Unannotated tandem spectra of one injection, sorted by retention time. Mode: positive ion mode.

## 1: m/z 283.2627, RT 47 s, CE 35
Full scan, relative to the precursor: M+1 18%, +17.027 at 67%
-----
107.147 [5.8]
109.110 [18.3]
111.115 [5.2]
121.056 [14.1]
123.124 [8.2]
125.137 [3.0]
135.172 [24.7]
137.160 [4.9]
149.150 [19.7]
151.195 [7.4]
155.088 [3.5]
165.192 [8.8]
169.088 [5.7]
183.067 [2.2]
191.239 [6.7]
205.223 [3.8]
225.166 [3.5]
237.155 [2.9]
241.196 [3.2]
247.284 [59.5]
265.235 [100.0]
267.072 [5.9]
-----

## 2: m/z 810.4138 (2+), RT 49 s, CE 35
-----
666.040 [12.8]
667.016 [2.7]
680.045 [45.5]
681.055 [10.5]
722.317 [6.7]
723.167 [7.3]
736.561 [100.0]
737.571 [24.6]
788.147 [14.3]
789.076 [2.8]
793.264 [5.4]
794.050 [2.8]
801.869 [26.3]
802.653 [5.7]
994.370 [4.8]
1065.362 [8.5]
1066.431 [4.2]
1164.494 [18.5]
1165.514 [11.9]
1166.503 [4.1]
1221.512 [6.7]
1222.559 [4.7]
-----

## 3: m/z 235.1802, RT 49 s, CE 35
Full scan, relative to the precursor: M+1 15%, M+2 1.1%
-----
86.047 [100.0]
87.079 [6.3]
151.130 [3.9]
159.061 [1.1]
166.045 [23.8]
167.121 [2.6]
179.198 [1.4]
195.016 [1.5]
219.130 [1.8]
221.034 [1.8]
-----

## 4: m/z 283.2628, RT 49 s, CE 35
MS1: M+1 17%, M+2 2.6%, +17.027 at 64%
-----
93.099 [3.6]
97.075 [5.8]
98.924 [2.5]
107.040 [5.0]
109.147 [16.3]
111.040 [3.9]
121.119 [12.7]
123.150 [6.8]
125.000 [3.1]
149.157 [19.2]
151.156 [6.7]
155.167 [2.8]
163.197 [10.3]
165.167 [7.2]
169.199 [4.0]
183.141 [2.2]
191.229 [6.5]
225.162 [2.9]
241.143 [4.6]
247.289 [52.7]
265.207 [100.0]
267.017 [6.2]
-----

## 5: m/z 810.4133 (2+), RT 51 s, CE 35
-----
456.233 [4.9]
665.818 [10.2]
666.519 [11.6]
679.820 [39.6]
680.581 [49.7]
722.594 [20.8]
723.546 [5.2]
736.377 [90.5]
737.160 [100.0]
787.839 [11.0]
788.618 [15.6]
793.614 [8.9]
801.773 [39.1]
802.489 [13.8]
994.338 [7.2]
1065.505 [10.4]
1066.492 [5.9]
1164.469 [29.6]
1165.529 [17.6]
1166.500 [6.6]
1221.539 [13.0]
1222.609 [10.7]
-----

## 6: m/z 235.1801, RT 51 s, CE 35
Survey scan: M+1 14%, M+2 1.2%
-----
86.083 [100.0]
87.093 [6.1]
151.076 [3.1]
166.101 [22.7]
167.162 [2.4]
195.105 [1.0]
219.206 [1.6]
221.139 [2.3]
-----

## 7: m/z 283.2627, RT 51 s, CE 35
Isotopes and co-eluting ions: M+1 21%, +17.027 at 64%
-----
95.116 [24.3]
97.128 [7.0]
107.126 [5.7]
109.150 [20.0]
111.130 [5.2]
121.133 [12.9]
123.110 [7.7]
135.181 [24.3]
137.172 [7.6]
149.118 [18.6]
151.178 [7.8]
155.063 [3.2]
163.213 [10.1]
165.199 [7.8]
169.181 [4.4]
191.140 [6.3]
205.209 [3.2]
237.282 [3.0]
241.163 [3.8]
247.242 [51.9]
265.171 [100.0]
267.084 [5.9]
-----

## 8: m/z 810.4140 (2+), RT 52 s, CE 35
-----
456.249 [2.8]
665.770 [6.9]
666.575 [9.4]
680.074 [49.3]
680.985 [11.6]
722.349 [5.6]
723.173 [9.1]
727.624 [3.2]
736.570 [100.0]
737.516 [15.4]
787.792 [8.1]
788.493 [10.7]
793.161 [4.7]
801.825 [16.7]
994.395 [3.8]
1065.434 [6.7]
1066.371 [4.4]
1164.491 [19.1]
1165.475 [12.6]
1166.524 [2.8]
1221.451 [5.5]
1222.555 [6.7]
-----

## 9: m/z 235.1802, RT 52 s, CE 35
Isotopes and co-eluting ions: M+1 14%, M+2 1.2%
-----
86.063 [100.0]
151.031 [3.0]
166.080 [21.1]
167.079 [2.0]
195.026 [1.3]
217.099 [1.2]
219.214 [1.6]
221.057 [1.9]
-----

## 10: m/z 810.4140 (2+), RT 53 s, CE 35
-----
665.817 [11.7]
666.479 [10.7]
679.786 [38.0]
680.499 [43.4]
722.325 [7.5]
723.169 [11.3]
728.021 [6.2]
736.292 [81.2]
737.110 [100.0]
787.820 [14.1]
788.651 [15.9]
793.152 [6.7]
794.035 [6.0]
801.433 [8.8]
802.070 [42.7]
994.346 [7.2]
1065.392 [11.4]
1066.457 [7.0]
1164.457 [25.1]
1165.528 [19.3]
1221.414 [10.5]
1222.546 [6.1]
-----

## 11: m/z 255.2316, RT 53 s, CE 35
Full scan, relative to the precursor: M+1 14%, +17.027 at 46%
-----
81.094 [17.7]
83.055 [4.8]
85.037 [3.1]
95.101 [13.6]
97.095 [9.2]
99.048 [3.6]
107.148 [4.5]
109.148 [16.3]
111.086 [6.4]
113.087 [3.0]
121.116 [19.8]
125.109 [3.1]
127.110 [4.9]
135.086 [23.1]
141.113 [8.5]
149.188 [17.6]
163.177 [12.7]
177.096 [4.5]
213.122 [3.5]
219.207 [52.9]
225.284 [3.9]
237.138 [100.0]
-----

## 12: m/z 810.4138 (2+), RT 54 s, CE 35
-----
666.088 [23.8]
667.067 [6.1]
680.076 [80.5]
681.026 [15.7]
722.409 [12.0]
723.070 [13.3]
727.591 [5.9]
736.340 [100.0]
737.080 [96.9]
737.995 [7.2]
787.787 [12.6]
788.566 [17.5]
793.539 [10.6]
801.785 [22.8]
994.421 [7.4]
1065.435 [15.0]
1066.409 [7.9]
1164.485 [30.1]
1165.462 [17.5]
1166.438 [6.4]
1221.546 [13.6]
1222.541 [7.7]
-----

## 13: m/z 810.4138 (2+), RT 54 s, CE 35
-----
665.862 [7.0]
666.605 [8.2]
680.071 [50.2]
681.038 [12.6]
722.423 [9.5]
723.284 [7.6]
728.072 [4.2]
736.588 [100.0]
737.592 [24.4]
788.135 [16.1]
789.069 [4.9]
793.211 [5.0]
801.771 [27.1]
802.599 [7.2]
994.347 [5.4]
1065.381 [8.6]
1066.515 [4.2]
1164.443 [20.3]
1165.522 [12.7]
1166.526 [4.5]
1221.455 [8.4]
1222.497 [5.3]
-----

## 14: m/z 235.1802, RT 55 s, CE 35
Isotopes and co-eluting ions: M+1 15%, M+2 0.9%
-----
86.073 [100.0]
87.054 [6.1]
151.066 [3.7]
166.080 [23.9]
167.191 [2.1]
195.107 [1.2]
219.193 [1.4]
221.120 [1.9]
-----

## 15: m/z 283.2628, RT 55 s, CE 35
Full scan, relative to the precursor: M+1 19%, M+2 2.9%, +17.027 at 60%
-----
83.117 [2.7]
85.108 [2.3]
93.062 [4.3]
97.108 [7.5]
107.112 [6.3]
111.092 [3.8]
125.121 [3.2]
149.191 [19.3]
153.124 [1.7]
163.132 [9.9]
165.142 [7.1]
169.027 [5.4]
183.105 [2.5]
191.236 [6.9]
205.141 [1.9]
223.063 [1.9]
241.102 [3.4]
247.288 [54.4]
253.290 [1.9]
255.045 [2.8]
265.173 [100.0]
267.096 [4.5]
-----

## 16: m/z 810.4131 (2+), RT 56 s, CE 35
-----
666.172 [21.4]
679.825 [42.0]
680.491 [53.3]
681.435 [6.0]
722.665 [22.5]
728.183 [6.4]
736.409 [100.0]
737.057 [88.3]
737.967 [8.5]
788.087 [22.7]
789.057 [6.1]
793.380 [6.3]
794.004 [6.1]
801.349 [5.9]
801.983 [20.3]
994.331 [7.8]
1065.482 [14.8]
1066.516 [7.9]
1164.441 [29.9]
1165.483 [17.7]
1221.515 [13.2]
1222.555 [8.8]
-----

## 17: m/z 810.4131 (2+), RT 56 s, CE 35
-----
665.867 [5.6]
666.517 [4.8]
680.034 [42.9]
681.036 [12.0]
722.413 [8.9]
723.242 [7.3]
736.625 [100.0]
737.601 [17.9]
788.139 [18.0]
789.041 [3.0]
793.167 [4.4]
794.157 [4.6]
801.811 [25.8]
802.612 [5.1]
994.403 [3.6]
1065.478 [7.5]
1066.532 [4.4]
1164.511 [17.0]
1165.555 [12.2]
1166.526 [4.3]
1221.469 [8.6]
1222.543 [6.4]
-----

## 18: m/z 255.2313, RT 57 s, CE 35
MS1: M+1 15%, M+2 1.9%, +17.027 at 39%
-----
79.074 [3.6]
81.027 [15.5]
85.086 [3.5]
95.086 [17.4]
97.131 [9.4]
111.126 [5.2]
121.161 [18.1]
123.099 [18.2]
125.101 [2.8]
127.034 [4.6]
135.116 [23.5]
137.120 [10.2]
141.144 [8.7]
149.161 [15.7]
151.186 [2.3]
155.174 [3.2]
177.226 [4.3]
209.124 [2.3]
213.009 [2.5]
219.233 [50.7]
225.252 [3.6]
237.191 [100.0]
-----

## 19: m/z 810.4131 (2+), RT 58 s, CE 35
-----
665.941 [13.4]
666.769 [11.8]
680.045 [76.3]
680.919 [14.9]
722.718 [18.5]
728.122 [5.2]
736.328 [79.1]
737.017 [100.0]
738.027 [6.6]
787.935 [17.6]
788.656 [12.6]
793.648 [12.0]
801.741 [18.8]
802.486 [4.6]
994.460 [5.2]
1065.467 [10.4]
1066.438 [7.5]
1164.487 [29.6]
1165.516 [16.4]
1166.469 [7.0]
1221.530 [12.6]
1222.608 [7.7]
-----

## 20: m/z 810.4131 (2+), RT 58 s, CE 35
-----
665.761 [6.9]
666.613 [8.2]
680.016 [43.0]
681.002 [9.1]
722.681 [11.3]
727.876 [3.7]
736.592 [100.0]
737.666 [21.0]
788.106 [15.1]
788.985 [3.0]
793.615 [5.3]
801.528 [10.3]
802.143 [25.6]
994.380 [3.5]
995.407 [3.6]
1065.425 [7.6]
1066.499 [4.2]
1164.437 [17.2]
1165.495 [13.9]
1166.489 [4.6]
1221.543 [7.9]
1222.655 [4.6]
-----

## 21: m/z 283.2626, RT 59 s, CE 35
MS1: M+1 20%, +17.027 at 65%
-----
93.051 [4.2]
97.135 [5.2]
107.113 [6.0]
109.138 [19.4]
111.116 [4.3]
121.067 [13.8]
123.068 [9.1]
137.065 [6.9]
149.107 [19.5]
151.121 [7.2]
152.949 [2.4]
155.134 [3.4]
163.078 [11.2]
165.168 [6.1]
169.059 [5.4]
177.142 [6.7]
223.003 [2.4]
224.999 [2.9]
241.092 [5.2]
247.189 [54.9]
265.272 [100.0]
267.042 [7.0]
-----

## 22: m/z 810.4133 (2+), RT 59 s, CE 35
-----
666.062 [12.8]
667.065 [3.1]
680.050 [46.5]
681.093 [11.0]
722.621 [9.7]
727.800 [4.6]
736.598 [100.0]
737.644 [17.0]
787.866 [9.5]
788.597 [7.9]
793.140 [4.1]
793.765 [3.5]
801.323 [3.1]
802.037 [11.6]
994.382 [3.2]
1065.484 [7.5]
1066.469 [3.6]
1164.483 [17.6]
1165.532 [10.0]
1166.571 [2.9]
1221.554 [6.4]
1222.670 [3.9]
-----

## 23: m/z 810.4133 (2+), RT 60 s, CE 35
-----
666.069 [11.9]
667.045 [4.3]
679.802 [24.5]
680.537 [27.1]
681.661 [4.6]
722.650 [10.5]
723.559 [4.5]
736.630 [100.0]
737.488 [13.0]
738.101 [6.0]
788.118 [17.2]
793.741 [5.7]
801.434 [7.1]
802.085 [25.7]
994.334 [3.5]
1065.436 [6.8]
1066.538 [4.3]
1164.463 [18.5]
1165.509 [14.5]
1166.649 [5.4]
1221.490 [7.0]
1222.569 [4.8]
-----

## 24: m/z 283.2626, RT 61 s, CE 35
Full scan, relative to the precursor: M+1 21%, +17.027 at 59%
-----
93.076 [4.3]
97.033 [6.0]
107.034 [6.3]
109.071 [18.4]
121.160 [12.9]
123.117 [9.1]
135.129 [22.7]
137.073 [5.0]
149.186 [18.2]
151.186 [7.7]
163.195 [10.7]
169.030 [5.1]
177.115 [7.8]
183.160 [2.5]
191.161 [6.5]
205.188 [1.9]
225.080 [3.7]
237.066 [2.5]
241.191 [3.2]
247.204 [54.7]
265.181 [100.0]
267.025 [5.5]
-----

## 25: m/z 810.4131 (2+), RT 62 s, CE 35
-----
665.827 [6.3]
666.512 [6.8]
679.839 [30.1]
680.471 [29.4]
681.406 [5.7]
722.636 [11.5]
727.659 [3.1]
736.567 [100.0]
737.537 [23.0]
787.821 [7.9]
788.439 [6.8]
789.138 [2.9]
793.204 [3.9]
801.920 [33.5]
994.424 [4.4]
1065.416 [8.2]
1066.411 [5.4]
1164.520 [18.1]
1165.510 [12.5]
1166.524 [4.0]
1221.468 [7.0]
1222.502 [5.9]
-----

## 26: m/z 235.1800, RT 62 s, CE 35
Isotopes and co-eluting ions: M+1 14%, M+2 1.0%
-----
86.031 [100.0]
87.064 [5.5]
151.042 [3.3]
166.073 [22.2]
179.164 [1.1]
195.016 [1.2]
219.111 [1.2]
221.057 [1.7]
-----

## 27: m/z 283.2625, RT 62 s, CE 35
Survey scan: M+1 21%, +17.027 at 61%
-----
93.020 [4.5]
97.003 [6.5]
107.070 [6.3]
109.094 [17.6]
111.125 [4.6]
121.068 [14.2]
123.054 [8.4]
125.118 [2.4]
137.184 [5.1]
151.163 [8.1]
163.180 [10.4]
165.151 [8.2]
169.073 [4.4]
183.153 [2.5]
191.186 [7.0]
205.239 [3.3]
225.127 [4.7]
237.094 [2.6]
240.999 [3.7]
247.208 [53.0]
265.169 [100.0]
267.052 [6.6]
-----

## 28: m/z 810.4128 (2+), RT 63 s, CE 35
-----
665.845 [8.5]
666.627 [6.2]
680.054 [42.8]
681.063 [11.0]
722.438 [7.4]
723.158 [6.8]
728.103 [3.0]
736.608 [100.0]
737.542 [14.9]
788.110 [17.3]
793.224 [4.5]
794.035 [4.4]
801.397 [3.2]
802.094 [10.2]
994.396 [4.7]
1065.376 [8.8]
1066.425 [4.3]
1164.469 [18.0]
1165.478 [12.3]
1166.575 [4.2]
1221.526 [7.6]
1222.462 [5.2]
-----

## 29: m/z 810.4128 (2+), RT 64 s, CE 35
-----
456.232 [2.4]
666.122 [10.9]
667.086 [3.2]
679.816 [22.6]
680.620 [32.7]
722.610 [12.4]
723.603 [3.5]
728.284 [4.6]
736.631 [100.0]
737.592 [17.5]
788.145 [15.7]
789.081 [4.0]
793.789 [5.6]
801.991 [30.1]
994.490 [4.4]
1065.476 [7.0]
1066.457 [4.3]
1164.473 [17.0]
1165.546 [11.2]
1166.525 [4.5]
1221.554 [7.7]
1222.520 [5.1]
-----

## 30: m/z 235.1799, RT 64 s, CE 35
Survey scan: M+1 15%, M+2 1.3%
-----
86.066 [100.0]
87.084 [5.8]
151.051 [3.4]
166.101 [25.1]
167.118 [1.8]
179.086 [1.3]
194.808 [1.6]
219.150 [1.5]
221.047 [1.7]
-----

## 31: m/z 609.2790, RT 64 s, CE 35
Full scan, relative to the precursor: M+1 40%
-----
174.127 [3.5]
195.054 [21.1]
196.151 [4.8]
224.030 [3.4]
236.187 [10.1]
237.229 [4.4]
355.238 [3.1]
365.241 [9.4]
366.267 [14.6]
368.189 [9.5]
369.291 [11.5]
397.262 [76.0]
398.359 [99.9]
435.224 [3.1]
436.246 [14.6]
437.235 [11.5]
448.167 [90.5]
449.231 [100.0]
577.262 [9.6]
578.287 [41.7]
592.273 [4.5]
593.376 [4.3]
-----

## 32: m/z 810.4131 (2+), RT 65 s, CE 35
-----
308.268 [2.7]
666.091 [13.3]
667.088 [2.7]
679.868 [34.3]
680.628 [32.4]
722.807 [13.8]
728.172 [4.1]
736.562 [100.0]
737.501 [23.3]
788.078 [17.1]
789.047 [5.7]
793.141 [4.3]
793.845 [3.5]
801.835 [15.4]
994.422 [4.5]
1065.410 [8.6]
1066.472 [4.9]
1164.441 [20.5]
1165.515 [12.5]
1166.534 [4.6]
1221.522 [9.0]
1222.605 [5.7]
-----

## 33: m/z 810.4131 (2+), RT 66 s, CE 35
-----
665.837 [7.3]
666.713 [6.9]
680.033 [40.0]
681.018 [8.6]
722.702 [9.5]
723.764 [2.5]
727.814 [2.8]
736.720 [100.0]
738.042 [6.3]
788.181 [10.9]
789.349 [2.3]
793.675 [5.6]
801.811 [21.5]
802.597 [6.0]
994.469 [3.5]
1065.434 [6.8]
1066.600 [3.8]
1164.467 [16.1]
1165.492 [9.5]
1166.483 [3.6]
1221.584 [6.5]
1222.598 [3.6]
-----

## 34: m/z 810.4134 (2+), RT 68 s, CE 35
-----
666.097 [13.8]
680.115 [49.9]
681.155 [9.8]
722.390 [6.4]
723.129 [7.1]
728.303 [3.7]
736.579 [100.0]
737.504 [24.2]
787.908 [10.5]
788.666 [7.6]
793.186 [5.3]
794.014 [4.1]
801.814 [24.7]
802.644 [6.3]
994.371 [4.3]
1065.468 [7.2]
1066.463 [4.9]
1164.438 [18.0]
1165.587 [11.1]
1166.510 [3.7]
1221.519 [7.4]
1222.645 [4.8]
-----

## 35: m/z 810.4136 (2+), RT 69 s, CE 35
-----
666.076 [21.8]
680.129 [89.4]
681.116 [18.7]
722.381 [9.5]
723.036 [17.0]
728.111 [6.7]
736.361 [100.0]
737.037 [96.3]
737.976 [9.3]
787.903 [14.6]
788.607 [14.6]
792.847 [6.7]
793.696 [10.5]
801.847 [26.3]
994.366 [7.2]
1065.519 [15.5]
1066.504 [7.1]
1164.463 [30.8]
1165.526 [21.5]
1166.519 [6.8]
1221.604 [13.5]
1222.521 [7.5]
-----

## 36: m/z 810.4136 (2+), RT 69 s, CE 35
-----
666.109 [10.9]
680.042 [43.8]
681.053 [8.8]
722.646 [11.5]
723.603 [3.9]
727.957 [4.2]
736.633 [100.0]
737.472 [13.2]
738.128 [6.4]
788.116 [14.7]
789.060 [3.9]
793.334 [3.8]
793.964 [4.6]
801.419 [5.6]
802.053 [24.8]
994.364 [3.6]
1065.498 [7.1]
1066.495 [3.7]
1164.527 [18.4]
1165.524 [11.8]
1221.521 [5.3]
1222.617 [4.6]
-----

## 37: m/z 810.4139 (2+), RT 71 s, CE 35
-----
666.116 [13.3]
667.174 [2.7]
680.082 [53.0]
680.914 [9.5]
681.548 [3.0]
722.608 [12.5]
723.564 [3.7]
727.855 [5.9]
736.561 [100.0]
737.646 [19.9]
788.081 [15.5]
789.077 [4.8]
793.329 [7.6]
801.939 [16.5]
994.466 [3.8]
1065.471 [9.0]
1066.412 [5.0]
1164.425 [20.8]
1165.587 [11.5]
1166.640 [3.2]
1221.525 [6.4]
1222.544 [5.2]
-----

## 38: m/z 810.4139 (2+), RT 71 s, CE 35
-----
666.061 [12.7]
666.942 [4.0]
679.535 [5.0]
680.141 [37.6]
680.931 [7.9]
722.403 [8.5]
723.293 [8.2]
736.550 [100.0]
737.567 [22.7]
788.086 [15.9]
789.131 [4.4]
793.039 [4.3]
794.036 [5.6]
801.405 [7.5]
802.008 [28.1]
994.342 [4.7]
1065.425 [7.3]
1066.464 [4.4]
1164.436 [16.3]
1165.508 [11.4]
1221.534 [6.1]
1222.605 [6.1]
-----

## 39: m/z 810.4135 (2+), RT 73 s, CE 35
-----
665.895 [15.2]
666.508 [12.4]
680.080 [79.5]
681.003 [15.2]
722.600 [22.3]
728.086 [7.8]
736.339 [100.0]
736.964 [63.8]
737.577 [30.2]
787.798 [12.5]
788.566 [16.7]
793.432 [7.5]
794.120 [5.5]
801.742 [24.2]
994.392 [5.9]
1065.443 [13.7]
1066.465 [7.2]
1164.480 [27.0]
1165.493 [16.2]
1166.547 [6.2]
1221.677 [8.7]
1222.561 [10.8]
-----

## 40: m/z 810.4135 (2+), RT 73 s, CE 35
-----
665.874 [9.8]
666.544 [13.1]
679.505 [4.7]
680.191 [81.1]
681.346 [5.9]
722.634 [18.8]
736.346 [83.4]
737.004 [100.0]
738.083 [7.7]
788.124 [25.0]
789.098 [5.5]
793.337 [13.2]
801.820 [37.7]
802.548 [16.2]
994.325 [7.4]
1065.474 [12.5]
1066.439 [7.0]
1164.478 [26.3]
1165.482 [16.7]
1166.458 [6.8]
1221.637 [12.8]
1222.582 [7.6]
-----

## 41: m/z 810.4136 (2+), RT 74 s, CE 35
-----
308.232 [5.7]
666.121 [25.3]
667.050 [5.2]
680.098 [86.1]
680.962 [8.8]
722.630 [20.6]
728.156 [7.7]
736.339 [100.0]
737.118 [99.3]
788.074 [24.6]
789.002 [6.3]
793.282 [5.2]
801.728 [23.5]
802.560 [5.2]
994.463 [5.6]
1065.447 [14.1]
1066.521 [8.2]
1164.473 [31.0]
1165.514 [19.9]
1166.515 [7.2]
1221.490 [14.6]
1222.547 [9.9]
-----

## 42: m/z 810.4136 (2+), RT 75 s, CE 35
-----
665.829 [11.4]
666.499 [11.5]
680.089 [80.1]
681.086 [13.7]
722.593 [19.6]
723.580 [5.8]
736.373 [100.0]
737.049 [86.3]
738.009 [12.8]
787.927 [13.5]
788.558 [15.3]
793.024 [5.5]
801.814 [42.8]
802.575 [11.4]
994.396 [6.5]
1065.455 [12.8]
1066.435 [6.8]
1164.487 [33.7]
1165.535 [15.9]
1166.526 [5.6]
1221.566 [11.5]
1222.623 [8.1]
-----

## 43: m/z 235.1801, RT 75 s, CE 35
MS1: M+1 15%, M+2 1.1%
-----
86.062 [100.0]
87.108 [5.8]
151.099 [3.2]
166.078 [21.8]
194.976 [1.4]
219.149 [1.6]
220.983 [1.9]
-----

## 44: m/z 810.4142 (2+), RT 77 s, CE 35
-----
665.846 [16.1]
666.532 [14.2]
680.081 [95.5]
681.044 [20.2]
722.343 [10.9]
723.129 [17.8]
727.733 [6.8]
736.282 [100.0]
736.937 [83.5]
737.589 [34.2]
787.851 [16.8]
788.642 [18.1]
793.141 [10.3]
801.849 [24.7]
994.346 [8.1]
1065.468 [16.2]
1066.480 [9.7]
1164.469 [36.5]
1165.567 [18.6]
1166.491 [7.4]
1221.546 [13.6]
1222.494 [7.5]
-----

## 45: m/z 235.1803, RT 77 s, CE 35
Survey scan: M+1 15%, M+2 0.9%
-----
86.039 [100.0]
151.112 [2.6]
166.088 [20.6]
167.148 [2.1]
194.850 [1.7]
219.169 [1.4]
221.040 [2.0]
-----

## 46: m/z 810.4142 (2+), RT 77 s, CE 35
-----
666.235 [24.1]
680.065 [71.6]
680.891 [12.5]
681.529 [7.1]
722.380 [10.8]
723.168 [13.5]
736.337 [100.0]
736.949 [61.2]
737.589 [28.7]
788.091 [27.6]
789.033 [8.1]
793.609 [8.0]
801.779 [44.2]
802.410 [11.3]
994.457 [6.5]
1065.459 [13.3]
1066.538 [6.1]
1164.446 [29.0]
1165.495 [17.0]
1166.497 [7.3]
1221.521 [12.1]
1222.549 [8.1]
-----

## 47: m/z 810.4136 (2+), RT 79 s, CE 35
-----
665.975 [11.3]
666.718 [4.4]
680.073 [54.9]
680.983 [11.1]
722.305 [6.9]
722.912 [7.7]
728.407 [3.6]
736.550 [100.0]
737.558 [25.0]
788.100 [17.2]
788.913 [4.0]
793.259 [7.7]
794.045 [3.7]
801.767 [14.0]
994.362 [4.1]
1065.520 [8.4]
1066.493 [4.1]
1164.456 [23.0]
1165.577 [12.8]
1166.549 [4.1]
1221.457 [6.6]
1222.469 [5.7]
-----

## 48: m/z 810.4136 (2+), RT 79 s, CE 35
-----
665.877 [9.0]
666.518 [6.7]
679.799 [28.9]
680.525 [33.7]
681.514 [4.1]
722.705 [11.1]
736.586 [100.0]
737.526 [23.4]
788.157 [19.7]
789.114 [3.6]
793.085 [5.1]
794.066 [4.1]
801.423 [8.4]
802.117 [32.6]
994.388 [6.3]
1065.492 [8.3]
1066.487 [5.3]
1164.424 [19.3]
1165.528 [14.3]
1166.575 [4.0]
1221.552 [6.1]
1222.545 [6.3]
-----

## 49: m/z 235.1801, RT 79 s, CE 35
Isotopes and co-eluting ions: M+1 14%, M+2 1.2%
-----
86.058 [100.0]
87.085 [5.8]
151.091 [2.3]
166.082 [20.2]
167.198 [1.8]
195.004 [1.3]
217.073 [1.1]
219.140 [1.6]
221.077 [1.4]
-----

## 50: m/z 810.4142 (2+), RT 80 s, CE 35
-----
308.158 [3.0]
666.061 [12.7]
667.043 [4.0]
680.034 [51.5]
680.932 [7.3]
722.393 [7.1]
723.219 [6.0]
727.702 [3.4]
736.592 [100.0]
737.581 [16.7]
788.123 [16.0]
792.752 [2.9]
793.627 [4.4]
801.733 [13.4]
994.395 [4.0]
1065.489 [6.8]
1066.518 [3.6]
1164.480 [19.3]
1165.523 [11.7]
1166.408 [3.6]
1221.509 [7.7]
1222.586 [4.6]
-----

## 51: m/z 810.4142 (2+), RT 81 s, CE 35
-----
308.274 [4.1]
666.147 [22.3]
680.080 [86.3]
680.985 [11.2]
722.609 [20.2]
723.441 [5.1]
728.005 [5.4]
736.420 [100.0]
737.046 [96.2]
738.003 [14.4]
788.143 [27.7]
789.076 [6.1]
793.146 [9.6]
801.978 [51.9]
994.471 [6.0]
1065.520 [12.3]
1066.488 [8.2]
1164.473 [28.6]
1165.569 [20.9]
1166.570 [5.7]
1221.557 [11.5]
1222.652 [8.5]
-----

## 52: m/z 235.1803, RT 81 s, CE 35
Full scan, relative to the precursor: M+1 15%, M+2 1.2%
-----
86.075 [100.0]
87.083 [5.8]
151.084 [2.7]
166.101 [21.5]
167.160 [1.9]
179.095 [1.0]
195.041 [1.2]
219.140 [1.4]
221.145 [1.5]
-----

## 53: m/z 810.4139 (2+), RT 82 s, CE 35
-----
666.093 [24.5]
667.090 [5.0]
680.107 [87.4]
681.138 [16.1]
722.440 [12.7]
723.134 [11.1]
727.792 [5.2]
728.528 [6.0]
736.330 [96.8]
737.138 [100.0]
788.129 [30.6]
789.095 [7.6]
793.201 [9.1]
801.798 [25.4]
994.412 [6.8]
1065.465 [13.6]
1066.442 [7.5]
1164.479 [31.9]
1165.490 [21.7]
1166.551 [7.0]
1221.565 [13.3]
1222.506 [8.2]
-----

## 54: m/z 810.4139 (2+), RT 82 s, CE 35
-----
665.816 [4.3]
666.497 [6.1]
680.084 [42.2]
681.064 [11.2]
722.560 [9.8]
736.630 [100.0]
737.506 [14.3]
738.123 [4.8]
787.929 [9.5]
788.565 [9.2]
793.154 [4.8]
794.124 [3.4]
801.546 [8.3]
802.159 [24.7]
994.395 [3.4]
1065.442 [8.4]
1066.441 [3.7]
1164.478 [16.8]
1165.564 [12.6]
1166.582 [3.4]
1221.583 [7.9]
1222.522 [4.8]
-----

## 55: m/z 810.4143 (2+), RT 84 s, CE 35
-----
665.837 [13.9]
666.597 [9.1]
679.806 [48.5]
680.515 [42.8]
681.505 [5.9]
722.418 [12.7]
723.075 [13.5]
727.665 [6.1]
736.349 [96.3]
736.993 [100.0]
738.079 [6.5]
787.800 [9.7]
788.487 [16.8]
793.568 [8.9]
801.766 [22.6]
994.438 [5.6]
1065.457 [12.5]
1066.415 [7.9]
1164.500 [28.7]
1165.461 [16.4]
1221.482 [13.2]
1222.497 [7.4]
-----

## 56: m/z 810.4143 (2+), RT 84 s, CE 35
-----
308.241 [6.8]
666.111 [22.4]
666.954 [5.7]
680.080 [90.1]
681.090 [14.5]
722.602 [18.9]
736.287 [100.0]
736.921 [75.5]
737.572 [34.0]
788.079 [26.3]
789.003 [6.6]
793.227 [10.0]
794.141 [5.8]
801.940 [59.4]
994.296 [5.8]
1065.410 [14.1]
1066.422 [7.2]
1164.437 [37.1]
1165.450 [21.8]
1166.532 [10.0]
1221.447 [14.6]
1222.545 [9.1]
-----

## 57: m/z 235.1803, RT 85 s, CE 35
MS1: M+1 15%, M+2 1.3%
-----
86.073 [100.0]
151.035 [3.4]
166.066 [21.6]
167.074 [2.5]
179.136 [1.1]
194.940 [1.2]
219.105 [1.6]
221.016 [1.8]
-----

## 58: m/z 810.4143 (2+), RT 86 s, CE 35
-----
665.909 [15.4]
666.563 [8.6]
679.801 [45.7]
680.406 [42.9]
681.144 [16.1]
722.684 [21.8]
727.749 [6.5]
736.370 [99.1]
737.053 [100.0]
738.036 [7.4]
788.111 [27.6]
793.173 [9.6]
794.161 [7.3]
801.790 [20.9]
994.476 [7.6]
1065.481 [10.7]
1066.424 [6.7]
1164.510 [30.1]
1165.538 [20.0]
1166.472 [8.2]
1221.550 [14.2]
1222.587 [8.4]
-----

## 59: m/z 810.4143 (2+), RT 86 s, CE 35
-----
666.096 [10.0]
679.875 [29.0]
680.588 [26.9]
681.743 [4.0]
722.663 [13.1]
723.563 [2.9]
727.709 [3.7]
736.631 [100.0]
737.592 [17.1]
788.159 [16.2]
788.891 [4.0]
793.274 [3.7]
794.066 [4.1]
801.780 [25.7]
802.608 [7.8]
994.359 [3.8]
1065.449 [8.3]
1164.483 [19.9]
1165.562 [11.1]
1166.514 [3.7]
1221.472 [7.4]
1222.502 [6.1]
-----

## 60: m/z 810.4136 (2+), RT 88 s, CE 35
-----
666.097 [14.4]
667.031 [4.0]
680.061 [50.7]
681.015 [10.2]
722.412 [7.3]
723.116 [6.0]
727.806 [5.0]
728.686 [3.1]
736.581 [100.0]
737.629 [17.6]
787.857 [9.8]
788.577 [9.1]
792.904 [3.1]
793.853 [5.3]
801.739 [13.8]
994.399 [3.8]
1065.407 [7.1]
1066.502 [4.4]
1164.451 [18.3]
1165.525 [10.7]
1221.522 [9.1]
1222.581 [5.7]
-----

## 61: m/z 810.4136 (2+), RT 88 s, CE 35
-----
666.107 [13.3]
679.850 [26.9]
680.559 [24.3]
681.480 [3.8]
722.320 [6.6]
723.106 [8.1]
727.994 [3.3]
736.536 [100.0]
737.448 [17.1]
738.175 [5.9]
788.048 [14.1]
789.054 [5.2]
793.423 [6.9]
801.899 [30.7]
994.338 [4.4]
1065.446 [6.9]
1066.465 [3.7]
1164.438 [18.3]
1165.572 [11.9]
1166.584 [3.7]
1221.486 [6.8]
1222.535 [4.1]
-----

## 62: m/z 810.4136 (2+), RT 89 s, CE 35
-----
665.806 [9.7]
666.515 [10.7]
679.807 [36.7]
680.588 [44.9]
722.419 [9.3]
723.146 [13.5]
736.317 [79.3]
737.104 [100.0]
787.881 [16.3]
788.673 [10.5]
793.355 [7.8]
794.140 [4.8]
801.758 [20.3]
802.456 [8.2]
994.492 [5.9]
1065.402 [10.8]
1066.422 [6.0]
1164.480 [27.1]
1165.489 [15.9]
1166.505 [5.9]
1221.409 [11.0]
1222.475 [6.4]
-----

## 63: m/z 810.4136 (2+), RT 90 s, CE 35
-----
666.095 [10.9]
667.014 [2.9]
680.114 [49.2]
680.973 [6.4]
722.692 [10.4]
723.580 [3.0]
727.748 [3.5]
736.586 [100.0]
737.540 [22.4]
788.141 [15.8]
789.106 [2.9]
793.656 [5.0]
801.800 [25.0]
802.559 [6.2]
994.442 [3.7]
1065.431 [7.9]
1066.513 [5.4]
1164.457 [18.3]
1165.493 [12.3]
1166.499 [4.7]
1221.526 [7.9]
1222.596 [5.1]
-----

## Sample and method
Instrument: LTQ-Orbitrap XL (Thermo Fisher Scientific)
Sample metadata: a blank or control run
Study: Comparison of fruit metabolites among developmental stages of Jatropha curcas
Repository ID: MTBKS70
